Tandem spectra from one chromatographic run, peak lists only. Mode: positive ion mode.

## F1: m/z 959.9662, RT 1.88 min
m/z = 959.976, rel = 999
m/z = 957.999, rel = 338
m/z = 559.927, rel = 152
m/z = 622.935, rel = 131
m/z = 246.915, rel = 122
m/z = 791.013, rel = 118
m/z = 790.001, rel = 116
m/z = 941.454, rel = 116
m/z = 950.015, rel = 113
m/z = 480.490, rel = 104
m/z = 327.918, rel = 95
m/z = 247.938, rel = 91
m/z = 958.058, rel = 88
m/z = 729.061, rel = 77
m/z = 543.965, rel = 75
m/z = 957.701, rel = 72
m/z = 321.925, rel = 68
m/z = 575.177, rel = 68
m/z = 722.846, rel = 68
m/z = 903.005, rel = 68
m/z = 223.898, rel = 66
m/z = 957.932, rel = 66
m/z = 827.990, rel = 63
m/z = 566.011, rel = 48
m/z = 902.029, rel = 45
m/z = 408.900, rel = 41
m/z = 805.979, rel = 41
m/z = 769.974, rel = 34

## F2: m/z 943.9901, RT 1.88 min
m/z = 943.993, rel = 999
m/z = 328.972, rel = 44
m/z = 342.898, rel = 42
m/z = 624.700, rel = 40
m/z = 600.917, rel = 37
m/z = 761.326, rel = 37
m/z = 678.019, rel = 34
m/z = 703.172, rel = 31
m/z = 565.967, rel = 26
m/z = 658.925, rel = 20
m/z = 104.045, rel = 19
m/z = 509.884, rel = 16
m/z = 572.172, rel = 15

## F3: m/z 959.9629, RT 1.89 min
m/z = 959.961, rel = 999
m/z = 958.004, rel = 213
m/z = 321.925, rel = 91
m/z = 941.497, rel = 87
m/z = 941.022, rel = 85
m/z = 135.000, rel = 79
m/z = 187.993, rel = 78
m/z = 291.947, rel = 68
m/z = 236.961, rel = 67
m/z = 679.021, rel = 67
m/z = 335.909, rel = 64
m/z = 786.443, rel = 64
m/z = 314.886, rel = 58
m/z = 940.964, rel = 57
m/z = 507.101, rel = 55
m/z = 182.023, rel = 54
m/z = 605.044, rel = 54
m/z = 927.885, rel = 54
m/z = 336.898, rel = 53
m/z = 344.904, rel = 51
m/z = 657.970, rel = 51
m/z = 789.994, rel = 51
m/z = 713.971, rel = 50
m/z = 515.960, rel = 49
m/z = 878.750, rel = 49
m/z = 249.900, rel = 47
m/z = 432.956, rel = 46
m/z = 522.807, rel = 44
m/z = 659.645, rel = 44
m/z = 545.961, rel = 40
m/z = 678.005, rel = 33
m/z = 905.043, rel = 29
m/z = 827.001, rel = 26
m/z = 825.976, rel = 24

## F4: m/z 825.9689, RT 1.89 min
m/z = 825.967, rel = 999
m/z = 581.933, rel = 102
m/z = 693.913, rel = 97
m/z = 355.914, rel = 87
m/z = 472.883, rel = 87
m/z = 317.863, rel = 85
m/z = 227.934, rel = 81
m/z = 270.936, rel = 78
m/z = 693.956, rel = 77
m/z = 246.874, rel = 76
m/z = 583.957, rel = 70
m/z = 488.911, rel = 67
m/z = 188.955, rel = 65
m/z = 336.930, rel = 65
m/z = 247.892, rel = 62
m/z = 264.888, rel = 61
m/z = 586.276, rel = 59
m/z = 335.910, rel = 58
m/z = 277.886, rel = 57
m/z = 577.989, rel = 57
m/z = 822.905, rel = 57
m/z = 357.908, rel = 56
m/z = 544.980, rel = 56
m/z = 230.931, rel = 52
m/z = 397.925, rel = 52
m/z = 469.937, rel = 52
m/z = 553.943, rel = 52
m/z = 263.905, rel = 51
m/z = 782.993, rel = 51
m/z = 200.966, rel = 49
m/z = 252.928, rel = 49
m/z = 406.679, rel = 49
m/z = 582.928, rel = 49
m/z = 695.803, rel = 49
m/z = 561.919, rel = 48
m/z = 573.841, rel = 44

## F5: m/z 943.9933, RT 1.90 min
m/z = 943.989, rel = 999
m/z = 902.011, rel = 109
m/z = 565.962, rel = 81
m/z = 321.934, rel = 46
m/z = 659.013, rel = 39
m/z = 309.947, rel = 38
m/z = 416.794, rel = 35
m/z = 545.986, rel = 33
m/z = 790.998, rel = 33
m/z = 769.988, rel = 32
m/z = 487.977, rel = 31
m/z = 376.885, rel = 29
m/z = 941.010, rel = 29
m/z = 728.939, rel = 28
m/z = 676.590, rel = 25
m/z = 574.664, rel = 18
m/z = 928.917, rel = 11
m/z = 481.569, rel = 10

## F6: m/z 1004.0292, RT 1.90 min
m/z = 943.993, rel = 999
m/z = 944.991, rel = 294
m/z = 945.995, rel = 115
m/z = 789.084, rel = 61
m/z = 378.854, rel = 53
m/z = 185.950, rel = 50
m/z = 443.003, rel = 49
m/z = 680.921, rel = 44
m/z = 596.574, rel = 40
m/z = 621.899, rel = 35
m/z = 927.609, rel = 34
m/z = 729.037, rel = 29
m/z = 677.882, rel = 28
m/z = 563.998, rel = 26
m/z = 947.003, rel = 24
m/z = 163.971, rel = 22
m/z = 691.978, rel = 22
m/z = 879.907, rel = 21
m/z = 922.006, rel = 21
m/z = 926.648, rel = 18
m/z = 947.228, rel = 15
m/z = 608.793, rel = 15
m/z = 946.923, rel = 12
m/z = 951.122, rel = 10

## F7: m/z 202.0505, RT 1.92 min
m/z = 202.050, rel = 999
m/z = 201.147, rel = 270
m/z = 201.118, rel = 234

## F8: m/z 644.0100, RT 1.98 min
m/z = 644.005, rel = 999
m/z = 285.076, rel = 155
m/z = 585.019, rel = 135
m/z = 254.931, rel = 107
m/z = 370.794, rel = 90
m/z = 609.319, rel = 75
m/z = 324.357, rel = 57

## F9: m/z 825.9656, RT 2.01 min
m/z = 825.970, rel = 999
m/z = 263.904, rel = 108
m/z = 245.894, rel = 68
m/z = 693.940, rel = 66
m/z = 357.903, rel = 63
m/z = 335.898, rel = 57
m/z = 581.907, rel = 52
m/z = 248.891, rel = 50
m/z = 299.928, rel = 48
m/z = 665.467, rel = 48
m/z = 695.938, rel = 46
m/z = 232.922, rel = 44
m/z = 250.913, rel = 44
m/z = 228.906, rel = 38
m/z = 353.920, rel = 36
m/z = 686.686, rel = 35
m/z = 751.124, rel = 35
m/z = 673.957, rel = 33
m/z = 275.969, rel = 32
m/z = 808.004, rel = 32
m/z = 256.929, rel = 30
m/z = 263.876, rel = 30
m/z = 635.864, rel = 29
m/z = 384.926, rel = 29
m/z = 764.851, rel = 29
m/z = 243.948, rel = 28
m/z = 563.925, rel = 28
m/z = 787.363, rel = 28
m/z = 266.876, rel = 27
m/z = 467.913, rel = 26
m/z = 559.916, rel = 26
m/z = 689.987, rel = 25
m/z = 488.812, rel = 23
m/z = 469.911, rel = 23
m/z = 579.168, rel = 21
m/z = 583.925, rel = 21

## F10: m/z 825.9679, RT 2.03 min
m/z = 825.964, rel = 999
m/z = 581.922, rel = 52
m/z = 250.905, rel = 43
m/z = 581.886, rel = 38
m/z = 449.914, rel = 36
m/z = 675.965, rel = 34
m/z = 350.988, rel = 33
m/z = 376.892, rel = 33
m/z = 693.977, rel = 33
m/z = 823.006, rel = 33
m/z = 284.881, rel = 32
m/z = 266.887, rel = 31
m/z = 293.893, rel = 31
m/z = 304.932, rel = 31
m/z = 330.899, rel = 31
m/z = 297.899, rel = 30
m/z = 822.044, rel = 30
m/z = 187.928, rel = 29
m/z = 360.880, rel = 29
m/z = 358.889, rel = 29
m/z = 693.925, rel = 29
m/z = 332.667, rel = 27
m/z = 697.940, rel = 27
m/z = 583.924, rel = 26
m/z = 380.774, rel = 25
m/z = 249.899, rel = 25
m/z = 171.958, rel = 24
m/z = 337.901, rel = 24
m/z = 467.875, rel = 24
m/z = 559.944, rel = 24
m/z = 349.930, rel = 23
m/z = 469.900, rel = 23
m/z = 472.898, rel = 23
m/z = 459.035, rel = 23
m/z = 541.927, rel = 23
m/z = 577.970, rel = 23

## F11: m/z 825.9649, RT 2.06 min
m/z = 825.966, rel = 999
m/z = 263.909, rel = 165
m/z = 471.923, rel = 133
m/z = 693.960, rel = 119
m/z = 299.936, rel = 82
m/z = 265.901, rel = 80
m/z = 581.916, rel = 77
m/z = 583.917, rel = 76
m/z = 245.892, rel = 70
m/z = 358.883, rel = 58
m/z = 446.863, rel = 55
m/z = 523.969, rel = 55
m/z = 364.001, rel = 54
m/z = 368.934, rel = 54
m/z = 339.869, rel = 53
m/z = 695.933, rel = 53
m/z = 469.916, rel = 52
m/z = 245.933, rel = 50
m/z = 241.936, rel = 49
m/z = 272.918, rel = 47
m/z = 269.907, rel = 42
m/z = 545.958, rel = 42
m/z = 355.871, rel = 40
m/z = 531.939, rel = 38
m/z = 561.893, rel = 38
m/z = 514.937, rel = 37
m/z = 487.934, rel = 36
m/z = 344.946, rel = 34
m/z = 677.970, rel = 34
m/z = 317.940, rel = 33
m/z = 472.875, rel = 32
m/z = 581.959, rel = 31
m/z = 823.023, rel = 31
m/z = 375.921, rel = 28
m/z = 633.414, rel = 28
m/z = 525.925, rel = 27

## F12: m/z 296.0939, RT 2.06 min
m/z = 296.093, rel = 999
m/z = 236.067, rel = 205
m/z = 226.047, rel = 162
m/z = 95.079, rel = 126
m/z = 268.056, rel = 126
m/z = 197.042, rel = 107
m/z = 111.115, rel = 104
m/z = 239.236, rel = 92
m/z = 241.068, rel = 89
m/z = 249.059, rel = 87
m/z = 209.086, rel = 70
m/z = 225.082, rel = 66

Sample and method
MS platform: maXis
Study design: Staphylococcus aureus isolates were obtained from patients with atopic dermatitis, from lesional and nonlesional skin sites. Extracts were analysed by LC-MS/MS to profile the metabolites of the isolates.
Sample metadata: run type: pooled QC
Dataset: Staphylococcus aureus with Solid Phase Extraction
